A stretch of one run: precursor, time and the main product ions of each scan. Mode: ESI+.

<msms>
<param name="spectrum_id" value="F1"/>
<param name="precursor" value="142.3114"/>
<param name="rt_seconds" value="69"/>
<mz_values>114.991 123.960 124.991</mz_values>
<intensity_values>59.2 100.0 39.7</intensity_values>
</msms>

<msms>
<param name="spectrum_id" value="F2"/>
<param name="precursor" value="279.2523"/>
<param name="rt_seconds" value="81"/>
<mz_values>132.990 135.178 148.004 149.035 162.147 180.081 182.084 200.996 202.053 205.959 215.210 219.055 219.996 224.990 234.960 236.778 236.981 237.120 239.928 243.158 245.289 246.865 257.147 260.024 261.086 261.209 262.084 263.024</mz_values>
<intensity_values>19.4 20.7 19.2 77.4 13.2 40.5 14.7 19.1 23.3 36.0 10.2 100.0 16.3 12.7 41.9 13.4 18.4 15.4 10.3 15.7 17.1 9.9 16.1 10.9 31.0 12.7 23.1 14.2</intensity_values>
</msms>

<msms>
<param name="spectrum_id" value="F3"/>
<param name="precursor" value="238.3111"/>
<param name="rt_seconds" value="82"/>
<mz_values>118.009 118.979 122.865 126.959 133.051 146.959 149.022 169.178 171.990 172.896 175.959 177.127 178.147 190.957 191.959 195.081 195.990 196.834 201.159 206.064 207.179 208.960 219.066 220.029 220.238 220.836 221.065 236.772</mz_values>
<intensity_values>21.3 4.9 2.0 3.0 6.0 7.3 4.7 4.7 3.1 2.6 2.1 11.2 2.2 5.5 5.4 4.5 2.8 2.8 5.9 100.0 6.7 4.3 21.5 2.1 5.5 5.9 8.7 4.1</intensity_values>
</msms>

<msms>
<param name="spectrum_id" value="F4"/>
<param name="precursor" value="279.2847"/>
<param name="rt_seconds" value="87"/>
<mz_values>123.122 137.004 141.015 149.159 161.210 163.187 175.089 177.178 180.132 184.147 193.990 200.929 201.198 205.048 219.069 220.055 222.210 223.054 230.223 233.116 234.990 235.246 235.741 249.147 260.040 261.157 262.991 264.116</mz_values>
<intensity_values>11.4 12.0 9.8 9.4 14.1 39.0 13.5 19.3 95.8 27.9 11.3 21.0 25.5 63.2 100.0 17.3 20.2 12.4 21.8 9.8 10.7 13.9 17.4 31.9 61.1 50.1 22.0 23.8</intensity_values>
</msms>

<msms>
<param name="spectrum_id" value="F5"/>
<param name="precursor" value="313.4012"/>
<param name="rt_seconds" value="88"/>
<mz_values>117.147 123.150 124.996 137.050 151.022 161.209 183.053 187.178 227.745 239.124 241.092 249.965 254.018 257.167 259.226 270.209 272.955 276.773 278.744 282.881 285.240 290.834 291.158 292.959 294.214 295.746 297.178 303.303</mz_values>
<intensity_values>24.0 45.5 23.9 60.6 20.7 21.0 28.4 33.5 21.9 100.0 41.7 21.5 16.1 73.2 32.8 29.5 58.3 37.5 34.4 17.6 18.1 20.0 20.7 16.1 44.0 21.1 18.3 23.5</intensity_values>
</msms>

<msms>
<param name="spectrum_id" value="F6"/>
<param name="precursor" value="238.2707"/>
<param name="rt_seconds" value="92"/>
<mz_values>109.137 118.098 118.959 133.083 135.122 137.020 140.053 146.959 149.115 149.936 161.097 162.052 162.991 175.896 177.069 191.984 193.113 200.971 201.199 206.055 207.146 211.021 213.842 214.802 219.118 220.138 220.929 221.116</mz_values>
<intensity_values>5.3 35.5 5.2 4.7 4.1 1.2 2.4 7.4 2.3 4.2 8.4 3.1 5.0 1.7 11.1 5.3 6.4 1.7 4.1 100.0 9.1 2.8 3.9 1.5 28.8 5.4 3.1 2.0</intensity_values>
</msms>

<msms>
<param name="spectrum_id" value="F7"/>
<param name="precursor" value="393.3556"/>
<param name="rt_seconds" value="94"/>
<mz_values>148.947 157.105 195.140 211.132 213.209 223.047 227.159 235.148 249.231 251.133 253.160 266.096 267.177 268.155 269.168 270.022 280.058 293.011 311.259 335.305 370.878 371.267 371.685 375.277 376.310 377.264 390.254 391.700</mz_values>
<intensity_values>4.9 4.8 6.9 12.8 5.1 10.9 6.1 8.9 9.1 16.3 5.9 9.6 27.8 100.0 62.5 5.6 6.6 5.3 5.8 12.0 5.8 6.1 5.7 11.4 24.2 10.6 5.7 5.8</intensity_values>
</msms>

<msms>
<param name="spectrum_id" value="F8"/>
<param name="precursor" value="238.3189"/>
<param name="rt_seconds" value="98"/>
<mz_values>109.136 118.059 119.101 120.053 123.056 133.110 149.022 151.058 161.209 165.109 176.930 177.930 184.990 189.865 191.101 192.115 195.115 200.998 206.027 208.145 210.994 213.865 219.011 219.182 220.090 220.245 221.086 235.837</mz_values>
<intensity_values>8.1 43.3 5.7 9.6 4.3 9.4 13.7 4.9 8.9 7.3 15.4 3.7 4.6 3.4 19.9 10.2 4.9 5.0 100.0 3.8 4.8 20.1 42.6 14.3 11.2 4.9 4.8 8.3</intensity_values>
</msms>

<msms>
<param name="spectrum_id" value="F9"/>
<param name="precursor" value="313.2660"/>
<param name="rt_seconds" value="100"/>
<mz_values>108.966 110.057 117.067 137.077 147.178 158.084 179.102 181.121 184.928 221.199 239.178 249.085 251.897 256.997 257.265 265.960 266.947 276.277 285.818 288.803 289.837 290.742 291.057 295.091 296.240 296.993 301.804 309.136</mz_values>
<intensity_values>21.7 24.3 22.0 69.8 21.1 25.5 52.4 97.0 25.7 34.9 24.4 45.4 20.1 39.2 100.0 21.6 54.2 28.5 27.0 20.1 58.0 35.5 35.1 57.7 28.8 38.6 56.2 49.4</intensity_values>
</msms>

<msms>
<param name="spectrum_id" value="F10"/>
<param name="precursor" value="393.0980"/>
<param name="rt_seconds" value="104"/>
<mz_values>121.022 149.012 167.069 173.065 193.079 211.115 215.200 225.101 227.157 249.210 251.144 266.963 267.220 268.150 269.136 270.114 279.052 282.072 291.096 335.194 336.238 347.112 352.330 356.081 357.095 375.357 376.309 377.278</mz_values>
<intensity_values>5.3 10.1 4.1 7.3 6.8 7.4 4.8 4.6 10.1 10.5 8.6 4.2 11.2 100.0 17.7 4.0 7.7 4.3 5.6 6.3 4.2 4.2 4.5 4.1 5.7 10.2 9.1 4.1</intensity_values>
</msms>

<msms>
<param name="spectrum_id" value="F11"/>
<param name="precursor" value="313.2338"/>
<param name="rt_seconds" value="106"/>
<mz_values>108.896 109.135 116.959 129.084 144.147 172.135 183.147 221.120 222.053 235.947 239.147 240.303 248.991 251.061 251.928 252.969 257.232 269.157 282.922 285.086 285.928 286.924 291.709 294.052 295.749 295.941 299.084 303.210</mz_values>
<intensity_values>35.2 55.9 40.0 25.2 27.4 57.6 30.4 57.2 50.7 24.8 32.9 72.2 23.7 35.3 51.9 93.0 91.6 100.0 21.7 36.3 40.0 34.7 35.2 43.9 47.9 40.6 22.5 44.2</intensity_values>
</msms>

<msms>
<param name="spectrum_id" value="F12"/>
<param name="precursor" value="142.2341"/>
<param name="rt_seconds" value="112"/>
<mz_values>113.898 123.990 126.023</mz_values>
<intensity_values>100.0 40.2 35.4</intensity_values>
</msms>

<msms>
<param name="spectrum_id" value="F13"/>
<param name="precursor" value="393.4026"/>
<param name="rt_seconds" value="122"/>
<mz_values>169.045 195.097 197.028 198.987 201.156 211.145 211.993 213.110 215.086 241.131 248.053 251.170 260.311 265.984 267.149 268.195 269.158 277.116 279.804 283.304 325.033 335.160 336.240 372.806 374.192 376.205 376.910 377.294</mz_values>
<intensity_values>10.8 6.9 10.2 8.4 8.6 14.8 6.9 8.9 6.6 13.2 6.3 22.7 7.3 6.5 57.8 100.0 59.0 6.4 10.7 7.8 8.6 7.5 6.5 12.9 6.8 25.4 25.7 10.7</intensity_values>
</msms>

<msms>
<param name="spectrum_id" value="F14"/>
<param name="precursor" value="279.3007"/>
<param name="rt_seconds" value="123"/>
<mz_values>136.915 147.866 149.004 153.178 175.931 180.169 188.178 194.022 198.053 199.990 200.771 201.089 205.110 219.049 224.241 233.151 235.018 242.022 245.116 248.116 250.084 250.772 257.209 257.834 259.960 260.248 261.181 270.271</mz_values>
<intensity_values>21.0 14.5 9.8 9.0 20.9 14.3 10.9 12.1 14.9 10.0 9.5 27.6 22.8 100.0 13.2 13.9 34.8 23.1 14.1 24.4 21.5 11.9 16.1 27.0 15.8 9.9 16.0 13.7</intensity_values>
</msms>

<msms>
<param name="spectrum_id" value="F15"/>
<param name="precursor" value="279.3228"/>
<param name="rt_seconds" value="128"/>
<mz_values>150.008 153.048 159.084 189.116 201.019 206.128 213.960 218.981 220.017 223.053 225.835 226.065 226.991 234.898 236.148 236.774 237.022 242.053 245.193 249.084 249.906 250.734 261.113 262.148 263.151 263.313 263.978 264.772</mz_values>
<intensity_values>33.5 13.6 15.1 40.8 33.2 26.6 27.7 100.0 77.0 37.2 26.0 13.8 17.6 75.5 32.8 17.5 39.4 40.5 89.0 30.1 21.8 16.3 72.1 16.5 35.9 32.8 22.7 17.8</intensity_values>
</msms>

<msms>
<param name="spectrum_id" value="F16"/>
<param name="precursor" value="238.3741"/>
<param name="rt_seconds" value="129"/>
<mz_values>118.079 120.006 123.089 133.114 136.024 139.130 149.896 157.085 162.960 164.116 175.116 176.989 177.786 190.053 190.928 191.119 193.104 195.212 201.097 204.147 206.060 207.139 208.962 210.959 213.941 219.117 220.140 221.173</mz_values>
<intensity_values>15.3 9.5 4.5 5.4 1.6 6.3 2.4 1.9 2.5 2.0 1.7 2.4 3.9 3.2 4.0 5.8 2.8 2.9 9.5 3.0 100.0 13.3 2.7 2.8 3.4 15.1 7.2 15.4</intensity_values>
</msms>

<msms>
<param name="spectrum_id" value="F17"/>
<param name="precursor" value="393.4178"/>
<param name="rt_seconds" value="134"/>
<mz_values>173.170 197.082 199.100 211.083 224.054 226.073 226.897 241.177 251.097 266.161 267.097 268.131 269.129 280.140 282.251 305.367 307.084 308.145 309.108 328.148 335.282 345.866 348.991 351.116 374.320 376.355 377.077 377.410</mz_values>
<intensity_values>6.6 5.1 8.6 7.7 5.9 6.7 7.6 6.5 17.2 5.3 32.3 100.0 32.8 6.4 6.0 6.2 7.4 9.0 5.1 5.7 33.3 6.3 5.2 5.5 11.2 14.5 7.5 6.4</intensity_values>
</msms>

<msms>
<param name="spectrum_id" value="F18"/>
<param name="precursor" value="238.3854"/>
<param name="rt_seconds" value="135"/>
<mz_values>118.034 123.114 125.991 132.994 145.138 158.085 161.116 162.897 164.959 178.207 189.897 192.021 195.150 197.928 201.102 203.116 206.094 206.960 207.213 210.926 219.144 219.982 221.146 221.755 234.021</mz_values>
<intensity_values>11.5 3.4 1.8 2.9 1.2 4.3 5.5 3.8 2.7 1.3 3.3 5.8 9.5 2.6 4.3 2.5 100.0 3.6 5.6 1.1 24.4 1.9 1.9 4.0 3.2</intensity_values>
</msms>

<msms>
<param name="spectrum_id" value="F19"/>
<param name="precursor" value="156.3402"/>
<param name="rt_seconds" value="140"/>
<mz_values>114.052 124.068 136.834</mz_values>
<intensity_values>100.0 40.3 62.0</intensity_values>
</msms>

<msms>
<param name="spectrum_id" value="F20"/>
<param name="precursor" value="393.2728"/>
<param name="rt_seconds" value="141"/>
<mz_values>145.116 195.115 211.129 240.173 251.150 267.109 268.140 269.139 270.272 280.074 283.209 328.023 335.318 336.199 340.743 346.805 348.110 352.718 365.022 367.077 367.373 367.995 372.210 375.260 376.251 377.236 377.928 378.187</mz_values>
<intensity_values>5.8 3.8 10.6 8.5 13.6 14.0 100.0 39.7 3.7 4.7 4.7 3.9 10.0 17.4 3.7 3.7 4.8 3.8 4.9 4.8 3.8 4.1 4.1 6.8 11.4 5.3 6.3 3.9</intensity_values>
</msms>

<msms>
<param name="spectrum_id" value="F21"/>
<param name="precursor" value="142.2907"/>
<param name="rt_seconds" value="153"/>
<mz_values>113.835 116.959 125.073</mz_values>
<intensity_values>54.4 100.0 8.3</intensity_values>
</msms>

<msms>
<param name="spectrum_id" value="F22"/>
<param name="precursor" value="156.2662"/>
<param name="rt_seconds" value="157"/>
<mz_values>112.090 113.991 115.959 138.005 139.094 142.085</mz_values>
<intensity_values>45.1 39.3 27.1 100.0 2.6 33.0</intensity_values>
</msms>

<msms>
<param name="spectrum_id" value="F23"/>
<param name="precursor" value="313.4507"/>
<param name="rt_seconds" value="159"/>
<mz_values>109.113 110.089 111.146 123.091 126.114 152.115 165.116 216.000 218.084 221.209 225.866 238.928 239.258 248.868 250.928 253.828 255.156 257.186 267.116 276.023 280.234 280.946 286.940 293.936 295.306 295.926 297.065 300.868</mz_values>
<intensity_values>71.1 26.7 26.0 60.8 23.1 23.6 33.5 23.8 22.4 64.8 18.6 21.8 40.0 26.0 18.2 54.6 25.0 41.9 96.0 29.3 41.6 22.5 82.8 42.4 22.1 78.9 67.8 100.0</intensity_values>
</msms>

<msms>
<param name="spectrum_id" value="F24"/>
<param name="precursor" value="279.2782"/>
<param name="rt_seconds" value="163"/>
<mz_values>128.097 149.047 155.053 156.109 158.945 175.175 179.963 180.900 183.021 191.084 200.990 204.002 219.088 219.979 221.178 227.804 231.772 234.860 235.834 238.799 239.772 245.148 257.242 258.053 261.054 261.908 263.060 263.313</mz_values>
<intensity_values>25.8 63.4 35.6 21.3 22.7 18.0 25.4 23.3 29.0 21.0 18.8 53.1 100.0 53.6 30.3 40.1 31.0 54.0 32.4 17.8 31.7 35.4 54.7 21.4 36.0 70.6 54.6 19.2</intensity_values>
</msms>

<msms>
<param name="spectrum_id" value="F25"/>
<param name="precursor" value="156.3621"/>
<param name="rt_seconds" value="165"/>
<mz_values>101.076 110.084 113.021 113.955 121.111 124.048 124.959</mz_values>
<intensity_values>2.6 100.0 40.8 11.5 6.8 7.7 70.3</intensity_values>
</msms>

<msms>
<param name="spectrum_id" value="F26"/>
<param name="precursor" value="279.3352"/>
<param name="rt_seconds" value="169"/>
<mz_values>132.990 157.843 163.084 168.112 173.991 179.053 179.954 186.881 188.834 198.865 201.960 204.902 206.221 219.001 219.958 220.884 223.990 224.772 233.764 233.960 235.082 236.837 239.281 243.147 252.024 253.147 254.803 261.141</mz_values>
<intensity_values>11.8 9.8 11.4 20.6 12.7 16.1 11.2 33.8 16.7 10.6 8.8 19.5 16.0 100.0 20.2 12.6 14.0 16.9 18.1 22.8 12.8 13.3 8.9 10.5 14.2 16.1 13.1 29.2</intensity_values>
</msms>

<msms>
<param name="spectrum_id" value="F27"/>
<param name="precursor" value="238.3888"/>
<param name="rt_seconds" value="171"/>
<mz_values>118.037 119.061 119.990 125.019 133.115 159.029 162.865 192.073 192.984 194.986 201.108 206.044 207.104 211.866 214.866 215.959 219.009 219.277 219.889 220.991 227.138 235.834</mz_values>
<intensity_values>16.0 5.4 2.1 2.7 3.9 3.1 2.4 5.1 6.3 4.9 9.0 100.0 5.0 6.1 4.3 3.4 36.0 4.2 5.7 7.3 1.5 2.4</intensity_values>
</msms>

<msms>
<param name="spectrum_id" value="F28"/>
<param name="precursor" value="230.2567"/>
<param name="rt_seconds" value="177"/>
<mz_values>111.021 116.928 128.078 128.928 138.093 152.048 156.071 157.084 166.039 170.111 170.868 171.098 181.049 184.070 184.951 198.052 210.074 211.243 212.071 213.023 215.928</mz_values>
<intensity_values>1.1 1.3 11.4 2.4 2.3 2.6 14.1 2.3 1.1 100.0 2.0 7.6 2.2 5.1 2.3 27.3 1.1 3.9 29.8 2.2 4.1</intensity_values>
</msms>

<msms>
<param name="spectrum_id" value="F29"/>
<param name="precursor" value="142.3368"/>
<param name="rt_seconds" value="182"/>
<mz_values>118.886</mz_values>
<intensity_values>100.0</intensity_values>
</msms>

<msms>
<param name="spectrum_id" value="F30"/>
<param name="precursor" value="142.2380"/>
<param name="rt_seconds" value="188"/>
<mz_values>113.918 124.147</mz_values>
<intensity_values>100.0 89.3</intensity_values>
</msms>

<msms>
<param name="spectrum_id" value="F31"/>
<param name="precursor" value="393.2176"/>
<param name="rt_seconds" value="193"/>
<mz_values>199.133 211.125 214.055 251.171 252.201 265.189 267.231 268.145 269.219 270.076 291.107 297.294 309.140 323.252 329.046 331.017 331.836 336.152 337.901 366.211 366.754 371.153 374.957 375.260 376.125 376.326 379.358 380.804</mz_values>
<intensity_values>13.6 22.8 7.7 8.3 7.0 14.4 27.4 100.0 23.0 7.1 9.9 11.0 7.8 8.7 8.4 9.1 8.1 7.2 10.2 7.8 8.5 12.0 10.1 15.9 9.4 11.6 10.2 9.1</intensity_values>
</msms>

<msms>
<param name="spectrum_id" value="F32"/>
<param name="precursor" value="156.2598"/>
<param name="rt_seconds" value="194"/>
<mz_values>112.019 124.209 128.978 151.710</mz_values>
<intensity_values>11.7 14.5 5.7 100.0</intensity_values>
</msms>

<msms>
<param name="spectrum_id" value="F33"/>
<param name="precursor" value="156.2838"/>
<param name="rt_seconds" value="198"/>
<mz_values>107.076 124.021 138.082 138.961</mz_values>
<intensity_values>49.2 100.0 54.5 76.9</intensity_values>
</msms>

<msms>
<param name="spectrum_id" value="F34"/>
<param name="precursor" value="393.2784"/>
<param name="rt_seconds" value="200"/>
<mz_values>173.084 209.101 227.123 241.142 242.147 245.053 249.102 251.207 265.175 267.121 268.146 269.251 293.102 298.023 305.132 306.011 309.208 319.026 323.205 329.067 335.240 348.076 365.064 369.334 375.408 376.324 377.187 389.241</mz_values>
<intensity_values>12.5 10.0 9.0 7.3 8.9 7.0 7.4 8.9 8.4 43.6 100.0 25.9 11.5 9.6 7.3 9.0 10.6 8.3 11.9 7.8 16.0 9.5 7.0 11.5 13.1 21.3 21.0 10.8</intensity_values>
</msms>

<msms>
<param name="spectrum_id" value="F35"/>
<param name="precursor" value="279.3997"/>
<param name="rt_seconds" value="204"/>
<mz_values>123.147 135.167 137.073 148.084 153.084 163.053 175.022 179.919 180.101 191.029 200.930 204.963 206.948 219.030 219.945 220.917 222.084 231.158 232.053 233.895 234.932 235.872 243.248 249.117 261.088 262.012 263.261 268.028</mz_values>
<intensity_values>18.1 20.6 23.2 18.7 21.1 18.2 17.9 32.4 33.0 18.1 39.6 20.7 22.9 84.1 12.9 22.0 28.8 13.1 38.3 16.2 100.0 19.8 18.7 14.3 14.7 56.0 21.6 15.3</intensity_values>
</msms>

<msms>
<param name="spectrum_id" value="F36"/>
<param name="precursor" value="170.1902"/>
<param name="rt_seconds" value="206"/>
<mz_values>111.084 111.932 128.067 140.981 151.081 152.042 153.083</mz_values>
<intensity_values>9.3 11.0 100.0 4.3 8.2 1.4 11.1</intensity_values>
</msms>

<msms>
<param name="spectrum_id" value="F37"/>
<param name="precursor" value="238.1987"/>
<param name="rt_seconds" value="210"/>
<mz_values>108.055 118.031 138.022 158.045 161.177 175.021 176.147 178.178 191.068 192.062 192.157 195.016 195.863 201.218 206.050 207.126 210.897 212.147 213.806 217.053 217.834 218.204 219.029 219.260 220.169 220.885 221.182 235.271</mz_values>
<intensity_values>5.2 17.8 4.6 3.9 2.2 2.1 1.3 2.6 3.5 4.7 1.2 2.7 1.1 5.1 100.0 15.7 1.4 2.1 3.1 11.7 2.1 4.7 5.7 3.4 12.3 1.7 5.0 1.3</intensity_values>
</msms>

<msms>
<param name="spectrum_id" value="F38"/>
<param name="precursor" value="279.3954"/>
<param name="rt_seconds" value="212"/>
<mz_values>146.897 156.865 161.031 180.014 183.115 201.053 215.979 216.960 219.029 219.995 224.962 232.020 234.022 234.838 235.205 236.074 239.805 243.179 245.021 249.815 252.082 253.022 257.726 259.741 259.965 261.189 262.045 276.050</mz_values>
<intensity_values>20.8 19.6 48.2 91.7 13.0 21.3 13.5 18.5 92.9 29.6 14.3 26.8 13.8 62.3 16.1 26.7 12.4 16.4 13.7 22.1 43.0 19.5 30.1 15.3 18.2 100.0 62.9 40.6</intensity_values>
</msms>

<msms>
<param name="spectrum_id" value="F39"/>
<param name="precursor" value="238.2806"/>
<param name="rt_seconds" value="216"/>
<mz_values>118.048 125.053 126.147 141.115 145.085 146.053 149.052 163.090 165.146 172.980 177.000 177.149 178.108 179.116 191.023 191.968 192.949 206.035 207.060 209.018 213.865 218.110 219.030 220.023 220.217 220.906 221.084 226.928</mz_values>
<intensity_values>19.3 2.6 1.9 3.6 7.6 3.0 1.6 6.7 1.5 4.7 4.6 3.7 5.1 8.4 4.0 4.9 12.0 100.0 13.3 6.6 3.9 4.1 7.0 5.7 3.2 4.8 6.0 4.4</intensity_values>
</msms>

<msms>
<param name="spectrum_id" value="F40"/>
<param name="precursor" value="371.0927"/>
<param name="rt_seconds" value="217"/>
<mz_values>133.102 145.118 147.044 155.116 177.085 178.025 221.047 227.145 236.041 256.126 257.182 269.991 272.096 283.076 307.127 310.000 313.247 325.975 327.187 337.835 347.797 348.869 351.241 352.057 354.020 355.082 362.872 364.118</mz_values>
<intensity_values>100.0 24.8 17.9 12.7 85.4 12.6 35.7 12.5 18.6 14.1 16.5 13.2 15.8 18.1 40.5 13.4 26.0 12.3 38.7 15.7 28.0 13.5 19.8 28.9 26.1 31.9 17.9 17.4</intensity_values>
</msms>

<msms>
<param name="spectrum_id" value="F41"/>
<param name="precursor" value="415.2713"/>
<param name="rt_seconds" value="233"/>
<mz_values>133.061 134.144 172.022 177.090 201.173 221.146 223.114 239.052 264.721 265.108 284.137 292.976 309.128 323.054 327.117 328.166 341.066 353.050 354.026 368.069 371.161 372.133 383.082 389.110 393.053 397.095 399.110 408.672</mz_values>
<intensity_values>100.0 8.2 8.2 82.6 11.5 44.3 8.3 7.6 9.1 11.7 7.3 8.1 18.8 7.9 48.2 11.5 9.6 11.5 11.7 8.9 37.3 7.5 7.9 7.8 9.2 47.3 18.2 9.1</intensity_values>
</msms>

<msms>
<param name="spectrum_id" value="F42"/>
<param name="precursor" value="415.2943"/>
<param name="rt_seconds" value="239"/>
<mz_values>133.154 177.019 178.121 184.147 239.053 258.990 281.023 310.169 316.859 326.822 327.078 343.959 351.963 362.150 366.303 367.827 368.833 371.124 371.997 382.022 384.147 396.266 396.891 397.189 397.722 398.179 399.218 405.773</mz_values>
<intensity_values>47.1 74.9 53.2 37.9 47.0 39.8 38.1 39.1 85.1 40.8 48.1 45.3 41.6 51.4 34.2 68.8 96.6 40.1 39.2 55.5 38.1 59.0 81.3 65.2 45.2 89.5 100.0 33.5</intensity_values>
</msms>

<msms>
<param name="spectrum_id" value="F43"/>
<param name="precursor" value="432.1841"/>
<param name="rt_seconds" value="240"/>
<mz_values>166.117 184.064 216.065 217.057 293.834 297.907 299.886 300.951 318.991 331.960 332.337 336.094 338.835 339.834 375.006 385.192 386.166 386.878 388.128 403.159 404.054 412.821 413.156 414.154 414.835 415.184 416.291 421.846</mz_values>
<intensity_values>3.1 5.7 47.6 7.4 3.3 3.7 3.2 3.8 4.1 5.1 4.2 3.2 3.9 5.1 3.6 4.2 4.7 5.9 3.2 9.7 5.4 5.1 6.9 9.9 6.9 100.0 14.8 3.8</intensity_values>
</msms>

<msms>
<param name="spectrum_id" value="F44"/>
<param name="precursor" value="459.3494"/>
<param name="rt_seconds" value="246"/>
<mz_values>133.041 177.039 221.055 235.084 282.044 283.162 306.022 327.142 338.127 339.161 359.870 371.263 393.950 412.146 415.169 416.179 417.362 429.017 430.940 431.469 432.265 434.813 436.909 440.083 441.151 441.916 443.184 444.053</mz_values>
<intensity_values>70.6 100.0 22.4 13.2 13.3 27.1 20.9 20.2 15.8 20.6 18.3 46.2 14.6 34.8 46.8 17.7 14.4 22.6 15.0 13.9 25.4 14.8 25.7 14.4 37.4 34.2 26.7 18.6</intensity_values>
</msms>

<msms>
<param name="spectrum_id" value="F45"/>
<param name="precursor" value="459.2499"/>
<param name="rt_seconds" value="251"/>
<mz_values>133.079 275.995 284.141 300.930 305.113 313.866 322.113 338.084 342.037 359.990 371.222 406.272 409.898 412.118 412.939 413.961 414.858 415.195 415.976 418.337 424.034 427.244 432.016 440.048 441.022 441.234 442.166 452.074</mz_values>
<intensity_values>83.9 42.8 49.6 36.4 41.5 46.7 100.0 76.1 76.4 77.6 54.8 38.5 40.3 58.2 46.9 37.6 36.9 90.9 63.5 53.2 83.7 37.7 36.7 47.5 43.0 40.9 54.3 59.4</intensity_values>
</msms>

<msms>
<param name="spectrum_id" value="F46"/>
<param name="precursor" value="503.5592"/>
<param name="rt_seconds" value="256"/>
<mz_values>175.017 177.129 219.003 221.012 247.991 280.991 284.101 309.121 353.177 371.119 372.055 398.185 401.053 401.960 410.901 415.151 417.003 444.067 454.928 457.492 458.074 459.240 462.933 478.723 484.072 485.020 485.741 486.957</mz_values>
<intensity_values>26.4 60.6 26.7 38.2 34.0 27.2 32.0 28.1 26.7 51.9 32.7 32.5 30.2 57.7 31.0 75.0 35.1 69.8 31.4 30.8 29.1 100.0 27.7 33.2 36.7 30.1 29.8 59.8</intensity_values>
</msms>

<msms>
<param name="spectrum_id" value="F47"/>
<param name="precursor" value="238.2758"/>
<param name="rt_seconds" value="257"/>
<mz_values>118.094 119.130 120.088 133.017 159.021 166.053 167.084 173.084 174.896 177.928 181.156 189.959 191.059 191.214 192.142 194.999 201.116 203.146 206.023 207.008 210.897 215.040 218.084 219.086 219.808 220.053 221.203 234.053</mz_values>
<intensity_values>17.4 3.3 8.8 4.3 1.5 2.7 1.7 4.2 2.1 2.9 4.1 3.3 3.1 1.8 10.4 3.9 4.8 1.8 100.0 14.0 1.7 5.6 4.3 24.2 3.2 6.9 3.6 2.7</intensity_values>
</msms>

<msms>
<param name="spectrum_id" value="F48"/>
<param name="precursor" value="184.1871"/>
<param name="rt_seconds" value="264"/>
<mz_values>113.990 125.074 128.073 142.089 143.103 154.058 154.959 165.146 166.078</mz_values>
<intensity_values>1.2 3.7 33.5 100.0 2.2 2.6 1.2 1.3 10.3</intensity_values>
</msms>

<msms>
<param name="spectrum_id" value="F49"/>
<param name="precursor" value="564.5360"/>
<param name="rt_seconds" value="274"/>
<mz_values>261.017 309.152 432.052 436.981 448.196 453.202 456.241 459.170 467.229 501.023 503.042 505.195 505.467 509.008 517.135 519.908 524.049 531.894 537.959 540.956 544.798 545.916 546.937 547.224 547.903 548.273 554.390 561.025</mz_values>
<intensity_values>7.1 9.3 11.9 13.3 10.6 10.6 8.8 9.5 11.5 8.4 10.9 7.4 7.2 7.9 8.6 10.8 11.1 10.0 17.7 11.9 15.9 28.9 14.9 100.0 15.6 32.8 15.5 7.8</intensity_values>
</msms>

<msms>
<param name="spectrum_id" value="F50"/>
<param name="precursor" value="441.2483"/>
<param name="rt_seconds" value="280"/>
<mz_values>142.142 160.152 166.011 239.174 250.111 264.072 268.156 288.045 289.074 296.036 305.064 306.046 307.119 308.084 324.233 361.163 377.175 378.158 387.161 400.865 405.152 406.217 418.351 421.761 422.105 423.167 424.143 425.148</mz_values>
<intensity_values>3.6 4.9 3.9 2.7 7.1 6.5 3.6 33.8 5.6 7.6 10.0 2.8 10.5 5.3 2.9 2.5 3.9 2.5 15.9 2.9 57.9 11.0 2.5 4.3 3.9 63.6 100.0 22.4</intensity_values>
</msms>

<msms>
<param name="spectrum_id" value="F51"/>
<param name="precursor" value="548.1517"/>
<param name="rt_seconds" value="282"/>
<mz_values>205.097 399.960 415.232 449.460 451.139 483.933 484.147 485.125 486.167 486.879 487.098 500.091 501.096 502.453 503.170 504.169 511.074 512.805 513.247 524.128 528.167 529.044 529.504 529.985 530.674 531.180 532.046 537.319</mz_values>
<intensity_values>15.9 10.2 23.8 9.7 15.6 26.0 19.2 13.5 16.3 18.7 10.2 10.5 22.3 12.4 87.5 20.6 9.7 14.9 24.9 11.4 10.5 21.1 15.5 13.5 23.5 100.0 18.4 12.7</intensity_values>
</msms>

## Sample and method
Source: Fungi
Instrument: amaZon X
Preparation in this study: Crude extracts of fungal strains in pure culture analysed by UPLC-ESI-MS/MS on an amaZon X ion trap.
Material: crude extract of pure fungal culture
Method: UPLC-ESI-MS/MS, amaZon X
Setting: root endosphere isolate
Project: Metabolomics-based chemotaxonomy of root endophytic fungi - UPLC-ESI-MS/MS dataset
